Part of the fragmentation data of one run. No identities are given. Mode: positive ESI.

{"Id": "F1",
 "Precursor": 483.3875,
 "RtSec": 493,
 "peak_list": [[187.040, 20], [321.278, 76], [322.281, 21], [453.371, 24], [454.374, 23], [465.373, 11], [480.321, 25], [481.258, 54], [481.367, 242], [483.381, 1000]]}

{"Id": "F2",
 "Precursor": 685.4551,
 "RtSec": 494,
 "peak_list": [[99.085, 525], [103.042, 513], [117.094, 1000], [175.135, 772], [233.176, 420], [389.251, 439], [419.228, 518], [447.295, 456], [535.310, 462], [593.355, 535]]}

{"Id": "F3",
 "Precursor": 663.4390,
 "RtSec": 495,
 "peak_list": [[103.043, 35], [117.095, 62], [175.135, 48], [313.199, 23], [389.254, 27], [433.244, 33], [491.284, 23], [549.325, 32], [607.361, 36], [663.431, 1000]]}

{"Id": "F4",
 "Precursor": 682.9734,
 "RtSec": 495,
 "peak_list": [[99.086, 188], [103.044, 271], [117.096, 520], [175.136, 427], [186.129, 174], [233.178, 268], [651.399, 191], [679.460, 1000], [679.961, 370], [680.459, 227]]}

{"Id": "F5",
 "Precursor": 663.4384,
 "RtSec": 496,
 "peak_list": [[103.043, 29], [117.096, 72], [175.135, 43], [313.201, 25], [433.241, 26], [491.287, 30], [607.371, 39], [634.432, 32], [661.465, 27], [663.433, 1000]]}

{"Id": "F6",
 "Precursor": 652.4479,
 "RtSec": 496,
 "peak_list": [[115.078, 511], [117.094, 1000], [157.124, 698], [175.137, 981], [337.284, 467], [389.251, 643], [433.248, 539], [491.282, 409], [607.367, 637], [649.424, 409]]}

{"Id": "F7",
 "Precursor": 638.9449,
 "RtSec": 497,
 "peak_list": [[117.058, 386], [117.096, 957], [175.136, 1000], [233.177, 531], [389.253, 413], [447.269, 397], [581.716, 310], [612.412, 666], [612.923, 326], [621.378, 355]]}

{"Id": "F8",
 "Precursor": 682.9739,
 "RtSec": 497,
 "peak_list": [[99.086, 139], [117.095, 241], [131.076, 304], [157.107, 120], [175.136, 260], [678.963, 139], [679.459, 1000], [679.961, 356], [680.457, 199], [681.418, 139]]}

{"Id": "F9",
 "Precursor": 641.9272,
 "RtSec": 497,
 "peak_list": [[115.078, 32], [117.094, 69], [175.136, 52], [233.177, 32], [389.251, 41], [447.260, 37], [505.300, 40], [612.420, 42], [612.917, 46], [641.922, 1000]]}

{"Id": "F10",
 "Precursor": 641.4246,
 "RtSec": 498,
 "peak_list": [[117.060, 32], [117.095, 56], [175.136, 48], [389.220, 33], [389.252, 32], [447.256, 41], [447.294, 28], [505.301, 28], [612.420, 41], [641.420, 1000]]}

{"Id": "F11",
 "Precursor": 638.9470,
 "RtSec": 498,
 "peak_list": [[115.079, 459], [117.058, 391], [117.095, 875], [175.136, 1000], [233.177, 450], [331.174, 408], [389.218, 739], [612.421, 575], [612.915, 419], [621.388, 567]]}

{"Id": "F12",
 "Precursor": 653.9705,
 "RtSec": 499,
 "peak_list": [[89.065, 256], [103.043, 221], [115.078, 280], [117.095, 551], [131.074, 245], [157.125, 369], [175.137, 311], [233.176, 231], [651.439, 227], [652.408, 1000]]}

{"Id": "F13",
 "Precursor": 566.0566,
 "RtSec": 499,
 "peak_list": [[117.095, 806], [133.090, 519], [145.090, 593], [175.137, 485], [313.207, 832], [331.212, 537], [389.252, 608], [447.291, 507], [495.283, 485], [563.388, 1000]]}

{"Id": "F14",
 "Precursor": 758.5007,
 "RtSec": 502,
 "peak_list": [[117.095, 91], [157.105, 41], [157.127, 35], [175.136, 40], [186.127, 49], [233.175, 29], [389.251, 31], [623.367, 31], [681.405, 43], [758.493, 1000]]}

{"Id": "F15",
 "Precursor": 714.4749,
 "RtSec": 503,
 "peak_list": [[103.044, 32], [117.095, 72], [157.107, 34], [157.125, 29], [175.135, 59], [419.227, 30], [593.352, 29], [651.391, 32], [709.435, 36], [714.466, 1000]]}

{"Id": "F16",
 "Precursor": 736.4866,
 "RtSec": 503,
 "peak_list": [[117.095, 96], [157.126, 31], [175.135, 53], [186.128, 42], [233.178, 39], [389.251, 53], [447.295, 37], [505.336, 38], [695.421, 35], [736.478, 1000]]}

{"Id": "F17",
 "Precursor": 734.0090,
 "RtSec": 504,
 "peak_list": [[103.043, 315], [115.079, 380], [117.094, 1000], [157.125, 502], [175.136, 810], [233.178, 497], [389.253, 408], [447.292, 391], [695.418, 411], [730.493, 498]]}

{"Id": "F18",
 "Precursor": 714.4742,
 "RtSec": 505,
 "peak_list": [[117.095, 69], [157.107, 33], [175.137, 50], [186.126, 28], [233.179, 34], [389.252, 35], [447.294, 32], [651.390, 29], [709.440, 29], [714.466, 1000]]}

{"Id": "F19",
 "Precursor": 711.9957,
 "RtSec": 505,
 "peak_list": [[103.043, 343], [117.095, 1000], [157.127, 417], [175.135, 635], [233.176, 330], [447.295, 351], [477.264, 280], [651.393, 286], [708.477, 428], [709.441, 308]]}

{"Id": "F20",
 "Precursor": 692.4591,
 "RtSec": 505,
 "peak_list": [[103.043, 32], [117.095, 59], [175.137, 46], [186.128, 36], [233.179, 31], [433.242, 29], [491.281, 31], [549.325, 31], [665.408, 37], [692.453, 1000]]}

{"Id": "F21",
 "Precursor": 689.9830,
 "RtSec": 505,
 "peak_list": [[115.078, 384], [117.095, 1000], [157.108, 515], [175.136, 916], [233.179, 491], [375.196, 533], [389.251, 500], [491.284, 440], [607.368, 431], [665.406, 520]]}

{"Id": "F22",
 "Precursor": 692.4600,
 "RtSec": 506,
 "peak_list": [[117.095, 79], [175.136, 50], [375.201, 37], [389.254, 45], [433.244, 36], [447.295, 30], [491.282, 25], [607.365, 28], [665.406, 29], [692.454, 1000]]}

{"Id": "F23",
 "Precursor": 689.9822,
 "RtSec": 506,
 "peak_list": [[103.043, 401], [115.079, 320], [117.095, 1000], [157.109, 310], [157.122, 313], [175.136, 824], [389.254, 360], [491.282, 299], [549.326, 388], [665.408, 359]]}

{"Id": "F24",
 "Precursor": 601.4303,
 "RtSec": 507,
 "peak_list": [[117.095, 797], [133.089, 403], [175.137, 631], [313.204, 309], [331.209, 397], [389.253, 939], [447.295, 1000], [505.339, 536], [563.376, 480], [599.429, 359]]}

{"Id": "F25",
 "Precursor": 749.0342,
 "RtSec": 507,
 "peak_list": [[99.086, 329], [115.079, 278], [117.095, 1000], [157.127, 288], [175.137, 564], [233.178, 328], [435.261, 295], [745.185, 407], [745.514, 770], [745.852, 596]]}

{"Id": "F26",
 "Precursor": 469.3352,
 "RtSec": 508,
 "peak_list": [[187.039, 1000], [188.044, 81], [205.052, 66], [469.331, 223]]}

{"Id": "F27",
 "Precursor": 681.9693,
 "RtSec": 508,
 "peak_list": [[103.044, 296], [115.080, 280], [117.095, 739], [157.124, 247], [175.135, 549], [375.205, 237], [679.437, 1000], [679.775, 609], [680.113, 609], [680.440, 261]]}

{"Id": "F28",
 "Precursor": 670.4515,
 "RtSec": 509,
 "peak_list": [[117.095, 1000], [157.108, 328], [175.137, 415], [389.213, 391], [389.253, 486], [447.265, 345], [447.293, 493], [505.300, 494], [563.346, 487], [621.396, 394]]}

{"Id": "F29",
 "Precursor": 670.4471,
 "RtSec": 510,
 "peak_list": [[117.058, 29], [117.095, 53], [175.135, 33], [186.127, 34], [389.252, 30], [447.261, 36], [505.299, 32], [505.328, 30], [563.344, 27], [670.439, 1000]]}

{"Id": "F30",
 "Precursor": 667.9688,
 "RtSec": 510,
 "peak_list": [[117.095, 834], [175.135, 591], [233.177, 590], [389.217, 397], [447.266, 436], [447.287, 486], [621.383, 391], [664.765, 986], [665.096, 1000], [665.435, 990]]}

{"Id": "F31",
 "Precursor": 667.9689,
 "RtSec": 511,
 "peak_list": [[117.059, 293], [117.094, 670], [175.137, 458], [389.217, 290], [505.300, 277], [563.343, 305], [664.450, 347], [664.763, 1000], [665.095, 793], [665.435, 465]]}

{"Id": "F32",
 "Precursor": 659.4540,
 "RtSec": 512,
 "peak_list": [[99.086, 301], [115.078, 435], [117.060, 312], [117.095, 1000], [175.136, 449], [233.178, 312], [389.218, 304], [447.260, 383], [505.305, 449], [657.420, 289]]}

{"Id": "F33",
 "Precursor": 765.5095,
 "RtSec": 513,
 "peak_list": [[103.043, 42], [117.095, 125], [157.107, 40], [175.137, 77], [186.127, 39], [389.253, 40], [447.298, 42], [637.379, 50], [695.421, 44], [765.500, 1000]]}

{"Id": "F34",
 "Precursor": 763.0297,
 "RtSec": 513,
 "peak_list": [[108.089, 316], [117.096, 1000], [157.125, 308], [175.136, 905], [186.128, 310], [233.178, 592], [389.250, 378], [447.293, 357], [637.380, 296], [695.425, 343]]}

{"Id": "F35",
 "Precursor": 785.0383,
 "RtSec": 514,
 "peak_list": [[117.096, 823], [157.125, 252], [175.137, 794], [186.129, 226], [233.178, 383], [389.253, 250], [447.295, 274], [781.026, 391], [781.528, 1000], [782.025, 478]]}

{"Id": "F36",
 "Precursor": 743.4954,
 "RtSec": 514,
 "peak_list": [[99.085, 44], [117.094, 117], [175.136, 73], [186.128, 45], [233.177, 44], [389.253, 57], [447.294, 53], [535.308, 39], [709.432, 44], [743.487, 1000]]}

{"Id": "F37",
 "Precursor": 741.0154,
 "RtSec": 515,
 "peak_list": [[99.085, 339], [115.079, 295], [117.095, 1000], [157.127, 327], [175.136, 710], [186.128, 306], [233.178, 408], [389.253, 408], [447.292, 459], [737.504, 287]]}

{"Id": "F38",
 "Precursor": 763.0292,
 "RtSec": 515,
 "peak_list": [[99.085, 374], [115.080, 431], [117.096, 1000], [175.137, 752], [186.128, 379], [233.176, 478], [389.253, 309], [521.295, 353], [753.467, 389], [759.516, 674]]}

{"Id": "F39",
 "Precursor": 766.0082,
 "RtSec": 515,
 "peak_list": [[117.095, 137], [157.125, 52], [175.136, 108], [233.176, 49], [389.254, 50], [447.293, 45], [579.337, 48], [637.381, 53], [753.460, 50], [766.002, 1000]]}

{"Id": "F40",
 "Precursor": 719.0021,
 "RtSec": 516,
 "peak_list": [[103.043, 396], [117.096, 1000], [157.126, 371], [175.137, 838], [233.177, 357], [389.253, 407], [433.243, 444], [447.296, 386], [549.327, 386], [607.366, 351]]}

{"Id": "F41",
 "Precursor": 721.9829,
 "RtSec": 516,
 "peak_list": [[103.042, 52], [117.095, 99], [175.136, 78], [233.177, 39], [389.255, 52], [433.240, 41], [447.293, 45], [549.324, 45], [665.411, 46], [721.976, 1000]]}

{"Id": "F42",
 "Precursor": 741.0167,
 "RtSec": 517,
 "peak_list": [[117.095, 1000], [157.108, 463], [157.126, 601], [175.137, 875], [186.127, 442], [233.179, 670], [389.248, 419], [447.293, 558], [679.462, 374], [737.503, 737]]}

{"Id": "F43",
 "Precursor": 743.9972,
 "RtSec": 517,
 "peak_list": [[117.095, 108], [157.126, 77], [175.136, 97], [186.127, 55], [233.176, 73], [389.253, 89], [447.294, 77], [505.337, 63], [563.378, 63], [743.989, 1000]]}

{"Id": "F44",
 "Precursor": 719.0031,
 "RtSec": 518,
 "peak_list": [[103.043, 589], [115.079, 354], [117.094, 1000], [157.124, 380], [175.136, 844], [389.252, 637], [447.294, 514], [491.283, 358], [607.371, 424], [665.414, 374]]}

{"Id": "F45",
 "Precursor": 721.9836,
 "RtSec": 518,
 "peak_list": [[117.095, 103], [157.107, 42], [175.137, 69], [186.128, 41], [233.176, 47], [389.253, 57], [433.246, 51], [549.328, 45], [607.371, 45], [721.976, 1000]]}

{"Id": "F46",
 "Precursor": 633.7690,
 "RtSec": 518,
 "peak_list": [[117.094, 1000], [175.136, 636], [313.201, 395], [331.211, 319], [389.250, 769], [447.292, 740], [505.336, 716], [506.340, 300], [563.378, 525], [621.422, 516]]}

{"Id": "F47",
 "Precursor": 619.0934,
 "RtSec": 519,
 "peak_list": [[117.095, 1000], [133.090, 461], [175.137, 602], [313.202, 368], [331.209, 300], [389.253, 728], [447.295, 714], [505.334, 524], [539.312, 400], [563.383, 468]]}

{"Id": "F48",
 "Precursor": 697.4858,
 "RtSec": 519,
 "peak_list": [[99.085, 264], [117.058, 316], [117.096, 1000], [175.135, 637], [233.175, 301], [389.253, 358], [447.253, 279], [505.305, 273], [563.343, 276], [670.461, 324]]}

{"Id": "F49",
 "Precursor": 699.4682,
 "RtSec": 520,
 "peak_list": [[117.095, 53], [175.136, 46], [186.128, 39], [233.177, 38], [389.216, 42], [389.248, 36], [447.290, 37], [563.345, 37], [621.381, 33], [699.461, 1000]]}

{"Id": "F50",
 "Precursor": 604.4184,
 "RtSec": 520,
 "peak_list": [[117.095, 1000], [133.090, 609], [175.136, 498], [313.202, 292], [331.208, 375], [389.252, 530], [437.235, 339], [447.293, 485], [505.336, 495], [553.320, 520]]}

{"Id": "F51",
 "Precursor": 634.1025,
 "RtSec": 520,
 "peak_list": [[108.090, 306], [117.095, 1000], [175.137, 457], [233.177, 347], [331.211, 286], [389.254, 680], [447.294, 676], [505.335, 536], [563.374, 588], [621.414, 353]]}

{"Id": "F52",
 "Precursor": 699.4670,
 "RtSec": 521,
 "peak_list": [[117.058, 32], [117.095, 67], [175.136, 52], [389.218, 31], [389.253, 37], [447.256, 41], [447.293, 38], [505.299, 43], [621.383, 34], [699.460, 1000]]}

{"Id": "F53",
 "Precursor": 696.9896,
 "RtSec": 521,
 "peak_list": [[115.080, 278], [117.059, 299], [117.094, 1000], [175.136, 923], [186.127, 297], [233.178, 362], [389.253, 477], [447.257, 400], [563.339, 307], [679.427, 319]]}

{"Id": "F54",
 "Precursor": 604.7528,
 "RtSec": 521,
 "peak_list": [[117.095, 1000], [175.135, 508], [331.213, 340], [389.252, 816], [447.295, 610], [491.310, 314], [495.276, 361], [505.331, 346], [553.323, 391], [563.378, 483]]}

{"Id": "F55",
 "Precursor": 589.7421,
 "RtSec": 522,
 "peak_list": [[117.095, 1000], [133.091, 551], [175.135, 617], [177.116, 425], [331.211, 474], [389.251, 897], [393.210, 551], [447.295, 717], [505.335, 566], [567.335, 478]]}

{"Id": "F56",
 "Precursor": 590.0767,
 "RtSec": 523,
 "peak_list": [[117.095, 835], [175.136, 676], [313.200, 641], [331.213, 560], [389.254, 919], [393.215, 736], [447.295, 1000], [505.335, 603], [563.375, 458], [567.339, 453]]}

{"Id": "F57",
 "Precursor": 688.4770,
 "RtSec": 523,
 "peak_list": [[99.085, 370], [115.078, 415], [117.060, 336], [117.096, 1000], [157.125, 388], [175.136, 775], [505.337, 328], [684.781, 553], [685.121, 502], [685.452, 367]]}

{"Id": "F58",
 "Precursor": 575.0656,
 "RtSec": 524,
 "peak_list": [[117.093, 1000], [175.136, 582], [349.183, 547], [389.252, 874], [407.226, 405], [447.292, 963], [448.300, 411], [505.331, 789], [523.309, 506], [563.377, 510]]}

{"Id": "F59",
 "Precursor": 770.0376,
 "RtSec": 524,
 "peak_list": [[115.080, 302], [117.095, 1000], [157.107, 324], [157.126, 332], [175.136, 724], [186.126, 356], [233.177, 565], [389.255, 275], [419.225, 301], [709.433, 346]]}

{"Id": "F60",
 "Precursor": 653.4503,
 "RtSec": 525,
 "peak_list": [[89.065, 687], [99.085, 507], [117.096, 736], [133.089, 706], [175.136, 1000], [233.177, 468], [563.376, 442], [595.399, 507], [650.423, 461], [651.425, 416]]}

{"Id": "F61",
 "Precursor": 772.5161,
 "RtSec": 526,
 "peak_list": [[117.095, 88], [157.126, 40], [175.137, 76], [233.177, 44], [389.251, 39], [447.290, 38], [651.391, 39], [709.434, 34], [767.480, 40], [772.508, 1000]]}

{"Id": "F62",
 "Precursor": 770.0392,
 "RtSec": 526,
 "peak_list": [[103.043, 431], [117.095, 1000], [157.107, 363], [157.125, 349], [175.137, 786], [233.176, 624], [331.211, 347], [389.252, 465], [419.225, 362], [447.294, 470]]}

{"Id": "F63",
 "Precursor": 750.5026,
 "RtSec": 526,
 "peak_list": [[117.095, 72], [175.137, 58], [233.177, 47], [389.253, 39], [447.296, 53], [549.326, 39], [747.488, 100], [747.820, 92], [748.156, 66], [750.494, 1000]]}

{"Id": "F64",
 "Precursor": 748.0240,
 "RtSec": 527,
 "peak_list": [[99.086, 300], [117.095, 643], [157.126, 245], [175.136, 397], [186.129, 237], [233.177, 232], [744.846, 879], [745.183, 1000], [745.514, 677], [745.855, 372]]}

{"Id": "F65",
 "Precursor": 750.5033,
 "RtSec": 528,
 "peak_list": [[117.095, 79], [175.136, 61], [186.128, 41], [389.254, 42], [447.297, 42], [747.484, 98], [747.822, 106], [748.156, 62], [748.489, 41], [750.495, 1000]]}

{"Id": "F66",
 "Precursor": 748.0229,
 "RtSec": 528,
 "peak_list": [[99.084, 185], [117.095, 433], [157.126, 251], [175.137, 335], [233.178, 268], [549.328, 186], [744.847, 885], [745.182, 1000], [745.516, 745], [745.853, 359]]}

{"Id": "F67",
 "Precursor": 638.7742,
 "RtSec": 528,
 "peak_list": [[87.049, 424], [117.095, 1000], [133.090, 561], [157.125, 406], [175.136, 768], [233.178, 420], [389.250, 602], [426.258, 473], [447.292, 790], [505.332, 527]]}

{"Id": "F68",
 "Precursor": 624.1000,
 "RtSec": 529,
 "peak_list": [[115.079, 171], [117.094, 500], [133.089, 283], [175.135, 289], [389.252, 277], [447.291, 252], [505.335, 252], [563.379, 199], [621.413, 191], [622.026, 1000]]}

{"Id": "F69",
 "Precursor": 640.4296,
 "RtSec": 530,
 "peak_list": [[117.095, 185], [175.137, 97], [331.209, 79], [389.250, 157], [447.294, 170], [505.331, 113], [539.305, 86], [563.379, 103], [597.350, 80], [640.420, 1000]]}

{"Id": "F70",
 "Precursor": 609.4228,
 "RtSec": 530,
 "peak_list": [[115.080, 541], [117.094, 1000], [157.124, 344], [175.136, 545], [233.179, 371], [313.203, 358], [389.249, 622], [447.287, 581], [505.334, 534], [607.399, 378]]}

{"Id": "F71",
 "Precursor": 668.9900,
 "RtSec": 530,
 "peak_list": [[117.095, 702], [175.136, 552], [233.178, 365], [313.201, 294], [331.211, 438], [389.252, 779], [447.293, 1000], [505.333, 714], [563.376, 628], [621.417, 457]]}

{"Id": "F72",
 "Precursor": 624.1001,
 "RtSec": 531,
 "peak_list": [[117.095, 643], [133.089, 344], [175.135, 317], [389.253, 410], [437.235, 293], [447.294, 469], [505.336, 379], [611.365, 308], [621.416, 338], [622.030, 1000]]}

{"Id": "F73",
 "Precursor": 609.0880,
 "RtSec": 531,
 "peak_list": [[89.065, 450], [117.096, 974], [133.090, 755], [157.127, 474], [175.137, 870], [313.199, 650], [389.251, 1000], [447.294, 777], [505.333, 573], [563.375, 467]]}

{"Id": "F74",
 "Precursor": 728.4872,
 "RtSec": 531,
 "peak_list": [[117.095, 102], [175.135, 55], [186.125, 37], [233.177, 40], [389.251, 57], [447.261, 50], [447.289, 50], [505.329, 42], [563.342, 39], [728.481, 1000]]}

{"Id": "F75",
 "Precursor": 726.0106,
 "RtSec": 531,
 "peak_list": [[115.079, 433], [117.095, 1000], [157.124, 407], [175.136, 932], [233.177, 349], [389.253, 448], [447.257, 317], [505.304, 310], [563.345, 286], [679.424, 303]]}

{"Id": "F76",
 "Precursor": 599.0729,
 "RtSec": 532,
 "peak_list": [[117.094, 145], [175.135, 154], [331.215, 130], [389.254, 140], [447.295, 171], [505.335, 132], [596.060, 972], [596.393, 1000], [596.729, 530], [597.063, 298]]}

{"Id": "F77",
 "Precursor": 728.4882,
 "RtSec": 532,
 "peak_list": [[117.095, 111], [157.125, 40], [175.137, 58], [233.177, 55], [389.216, 42], [389.254, 50], [447.257, 43], [447.295, 52], [621.388, 49], [728.483, 1000]]}

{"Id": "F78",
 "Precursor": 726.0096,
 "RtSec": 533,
 "peak_list": [[99.085, 371], [115.078, 390], [117.059, 458], [117.095, 1000], [157.126, 430], [175.135, 882], [186.125, 344], [233.177, 443], [447.294, 487], [621.385, 374]]}

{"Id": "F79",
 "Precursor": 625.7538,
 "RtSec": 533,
 "peak_list": [[115.079, 435], [117.094, 753], [175.137, 485], [389.254, 978], [433.258, 446], [447.294, 1000], [491.306, 417], [505.337, 588], [520.321, 432], [563.376, 424]]}

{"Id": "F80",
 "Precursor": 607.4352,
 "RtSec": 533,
 "peak_list": [[117.095, 972], [175.137, 579], [313.201, 361], [371.239, 369], [389.253, 571], [447.295, 1000], [469.287, 411], [505.333, 667], [563.375, 426], [567.336, 475]]}

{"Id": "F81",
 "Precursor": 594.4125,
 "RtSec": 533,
 "peak_list": [[89.064, 304], [117.095, 1000], [175.137, 589], [233.178, 285], [349.188, 336], [389.248, 629], [447.296, 727], [505.329, 490], [563.378, 341], [581.358, 381]]}

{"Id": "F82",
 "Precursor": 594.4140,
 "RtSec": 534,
 "peak_list": [[99.085, 448], [117.095, 944], [175.136, 628], [313.201, 412], [331.212, 397], [349.183, 530], [389.252, 1000], [447.293, 981], [505.333, 826], [563.374, 456]]}

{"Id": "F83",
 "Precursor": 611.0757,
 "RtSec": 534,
 "peak_list": [[117.095, 108], [175.136, 100], [331.213, 68], [389.252, 164], [393.211, 64], [447.294, 134], [505.338, 123], [509.291, 67], [563.377, 81], [611.069, 1000]]}

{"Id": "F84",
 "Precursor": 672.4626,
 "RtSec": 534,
 "peak_list": [[99.085, 99], [117.094, 128], [133.089, 114], [175.136, 124], [177.116, 87], [669.102, 89], [669.444, 334], [669.952, 156], [670.457, 1000], [670.959, 748]]}

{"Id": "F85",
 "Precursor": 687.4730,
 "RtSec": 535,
 "peak_list": [[99.085, 405], [117.094, 1000], [133.089, 525], [157.126, 342], [175.135, 501], [177.115, 458], [389.252, 435], [447.297, 444], [629.420, 551], [629.758, 333]]}

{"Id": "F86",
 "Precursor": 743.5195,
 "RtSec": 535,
 "peak_list": [[117.095, 1000], [175.137, 942], [233.177, 524], [389.250, 692], [447.294, 698], [505.333, 662], [563.377, 455], [621.415, 455], [679.461, 464], [737.506, 484]]}

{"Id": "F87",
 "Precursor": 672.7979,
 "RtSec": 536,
 "peak_list": [[87.049, 95], [89.065, 112], [117.095, 248], [133.090, 158], [175.135, 152], [669.446, 256], [669.764, 120], [669.951, 177], [670.456, 1000], [670.959, 802]]}

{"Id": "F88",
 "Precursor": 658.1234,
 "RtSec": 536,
 "peak_list": [[99.085, 552], [115.079, 589], [117.094, 1000], [133.089, 778], [157.125, 421], [175.136, 659], [177.116, 480], [233.179, 415], [389.249, 346], [505.334, 398]]}

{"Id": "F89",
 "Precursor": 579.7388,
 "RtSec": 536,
 "peak_list": [[117.095, 735], [175.136, 680], [331.213, 489], [389.255, 896], [421.244, 429], [425.263, 370], [447.293, 1000], [505.332, 502], [506.341, 414], [563.381, 539]]}

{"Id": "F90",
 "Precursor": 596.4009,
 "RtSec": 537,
 "peak_list": [[117.095, 216], [175.137, 136], [331.210, 76], [349.185, 93], [389.252, 227], [447.293, 208], [505.336, 145], [563.379, 80], [581.351, 79], [596.393, 1000]]}

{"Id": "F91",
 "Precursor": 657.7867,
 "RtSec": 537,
 "peak_list": [[89.065, 479], [115.080, 377], [117.095, 1000], [133.090, 740], [175.136, 740], [177.114, 381], [389.251, 347], [447.294, 375], [505.333, 332], [655.430, 320]]}

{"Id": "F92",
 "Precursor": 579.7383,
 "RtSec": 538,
 "peak_list": [[117.097, 950], [175.135, 642], [299.143, 488], [313.203, 325], [331.210, 379], [389.251, 972], [447.298, 1000], [505.336, 541], [537.324, 273], [563.378, 426]]}

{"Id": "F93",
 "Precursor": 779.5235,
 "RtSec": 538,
 "peak_list": [[117.095, 114], [157.124, 56], [175.136, 86], [186.128, 51], [233.177, 40], [389.251, 54], [447.290, 43], [607.364, 40], [723.445, 47], [779.515, 1000]]}

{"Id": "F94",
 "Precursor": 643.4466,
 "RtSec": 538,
 "peak_list": [[89.065, 606], [99.085, 422], [115.079, 439], [117.095, 1000], [133.090, 604], [175.135, 656], [177.116, 376], [389.249, 323], [447.291, 345], [640.428, 378]]}

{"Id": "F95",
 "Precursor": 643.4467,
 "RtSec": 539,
 "peak_list": [[87.048, 409], [89.064, 390], [99.084, 482], [117.095, 1000], [133.090, 883], [157.126, 433], [175.136, 694], [177.116, 414], [389.250, 452], [447.289, 381]]}

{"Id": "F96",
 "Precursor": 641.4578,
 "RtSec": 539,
 "peak_list": [[89.065, 415], [99.085, 449], [115.080, 514], [117.095, 1000], [133.089, 745], [157.125, 495], [175.136, 798], [447.294, 574], [505.329, 447], [563.370, 430]]}

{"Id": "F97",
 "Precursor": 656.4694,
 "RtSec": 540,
 "peak_list": [[115.079, 600], [117.095, 986], [133.090, 727], [175.136, 1000], [389.250, 722], [447.294, 858], [505.337, 811], [563.377, 779], [597.346, 475], [621.415, 567]]}

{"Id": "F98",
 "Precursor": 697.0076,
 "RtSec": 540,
 "peak_list": [[117.095, 1000], [175.135, 755], [233.177, 538], [313.201, 361], [389.251, 746], [447.293, 912], [505.335, 686], [563.379, 653], [621.418, 522], [679.459, 417]]}

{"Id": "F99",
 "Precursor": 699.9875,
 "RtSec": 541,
 "peak_list": [[117.095, 111], [175.136, 71], [389.255, 95], [447.295, 132], [505.337, 118], [563.377, 90], [621.420, 79], [698.116, 72], [698.453, 98], [699.981, 1000]]}

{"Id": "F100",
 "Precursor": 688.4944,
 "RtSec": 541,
 "peak_list": [[117.095, 1000], [157.126, 402], [175.136, 618], [233.180, 407], [389.252, 422], [447.294, 563], [505.336, 622], [563.381, 434], [621.417, 368], [679.458, 318]]}

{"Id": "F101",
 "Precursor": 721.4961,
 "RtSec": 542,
 "peak_list": [[87.049, 182], [99.085, 208], [115.079, 188], [117.096, 531], [133.090, 398], [157.127, 228], [175.136, 360], [177.115, 265], [233.178, 167], [721.494, 1000]]}

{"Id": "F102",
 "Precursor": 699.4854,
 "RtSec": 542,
 "peak_list": [[117.095, 95], [175.136, 68], [233.177, 37], [389.252, 83], [447.295, 116], [505.336, 90], [563.379, 68], [621.419, 56], [679.461, 43], [699.479, 1000]]}

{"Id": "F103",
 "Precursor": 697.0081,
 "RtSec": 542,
 "peak_list": [[117.095, 693], [175.137, 670], [233.177, 339], [389.253, 579], [447.297, 558], [505.335, 461], [563.378, 448], [693.456, 555], [693.793, 1000], [694.126, 498]]}

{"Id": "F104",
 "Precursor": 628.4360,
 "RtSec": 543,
 "peak_list": [[117.095, 675], [175.136, 663], [223.067, 586], [285.014, 425], [299.062, 523], [355.072, 1000], [356.075, 442], [389.252, 519], [447.292, 542], [625.382, 384]]}

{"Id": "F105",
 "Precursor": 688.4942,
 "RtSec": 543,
 "peak_list": [[87.048, 369], [99.085, 310], [117.095, 919], [175.137, 1000], [233.179, 390], [389.249, 387], [447.294, 455], [505.336, 419], [563.378, 386], [621.419, 332]]}

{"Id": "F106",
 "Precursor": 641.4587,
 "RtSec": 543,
 "peak_list": [[115.080, 300], [117.095, 674], [175.136, 591], [389.252, 645], [447.294, 542], [505.337, 437], [563.378, 364], [621.418, 287], [639.414, 1000], [639.749, 654]]}

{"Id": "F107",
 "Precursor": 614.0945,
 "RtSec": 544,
 "peak_list": [[99.085, 430], [115.079, 435], [117.095, 1000], [133.090, 518], [175.135, 441], [349.185, 504], [389.249, 540], [447.294, 742], [505.333, 659], [611.390, 422]]}

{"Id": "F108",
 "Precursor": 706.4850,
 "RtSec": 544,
 "peak_list": [[87.049, 419], [89.064, 394], [99.085, 391], [117.095, 1000], [133.090, 733], [157.127, 379], [175.135, 762], [177.116, 526], [233.178, 363], [703.120, 416]]}

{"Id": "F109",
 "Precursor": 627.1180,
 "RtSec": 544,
 "peak_list": [[117.095, 158], [223.066, 472], [225.046, 247], [285.012, 385], [299.064, 471], [355.072, 1000], [356.073, 256], [357.071, 150], [359.030, 232], [371.102, 191]]}

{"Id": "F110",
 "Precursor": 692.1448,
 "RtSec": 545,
 "peak_list": [[115.080, 417], [117.095, 1000], [133.090, 636], [157.126, 435], [175.136, 781], [177.117, 558], [233.178, 552], [447.291, 496], [505.333, 490], [688.780, 565]]}

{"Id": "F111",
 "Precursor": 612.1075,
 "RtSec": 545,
 "peak_list": [[117.095, 1000], [133.090, 468], [175.136, 847], [331.209, 390], [349.186, 423], [355.072, 419], [389.252, 635], [447.290, 819], [505.331, 666], [563.376, 576]]}

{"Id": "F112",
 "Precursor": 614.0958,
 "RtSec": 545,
 "peak_list": [[117.095, 1000], [133.090, 490], [175.136, 564], [313.200, 388], [355.073, 408], [389.251, 940], [447.291, 976], [505.331, 892], [563.373, 616], [581.353, 500]]}

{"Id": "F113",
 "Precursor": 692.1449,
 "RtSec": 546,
 "peak_list": [[99.084, 497], [115.079, 548], [117.096, 833], [133.089, 1000], [175.136, 807], [177.116, 521], [233.177, 371], [389.251, 476], [688.783, 594], [689.112, 461]]}

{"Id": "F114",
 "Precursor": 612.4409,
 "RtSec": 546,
 "peak_list": [[117.095, 1000], [133.090, 562], [175.137, 559], [389.251, 778], [447.290, 974], [505.332, 949], [563.377, 647], [581.350, 576], [610.065, 514], [610.398, 607]]}

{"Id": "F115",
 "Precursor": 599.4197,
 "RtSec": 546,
 "peak_list": [[115.079, 397], [117.094, 843], [133.089, 358], [175.136, 741], [331.211, 358], [389.252, 969], [447.294, 1000], [505.335, 729], [563.376, 496], [595.367, 401]]}

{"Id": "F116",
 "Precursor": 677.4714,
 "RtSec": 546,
 "peak_list": [[99.085, 484], [117.095, 1000], [133.090, 768], [157.126, 355], [175.135, 757], [177.116, 574], [233.179, 382], [623.399, 392], [674.109, 390], [674.437, 379]]}

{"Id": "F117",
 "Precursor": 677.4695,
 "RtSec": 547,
 "peak_list": [[87.048, 382], [89.064, 453], [99.084, 388], [117.095, 1000], [133.090, 864], [157.126, 355], [175.136, 582], [177.114, 370], [233.178, 419], [565.358, 329]]}

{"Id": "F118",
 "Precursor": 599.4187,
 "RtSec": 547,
 "peak_list": [[117.095, 973], [133.089, 539], [175.137, 538], [313.200, 433], [389.252, 1000], [447.294, 881], [505.334, 572], [537.328, 394], [563.376, 430], [595.365, 510]]}

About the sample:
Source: Mus musculus
Mass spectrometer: impact
Latitude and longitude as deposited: 32.84 N, 117.26 W
Infection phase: post
Extract: 50% methanol
Method: LC-MS C18 positive ESI, maXis Impact
Time: day 3 post-infection
Treatment: uninfected control
Material: feces
Health: healthy
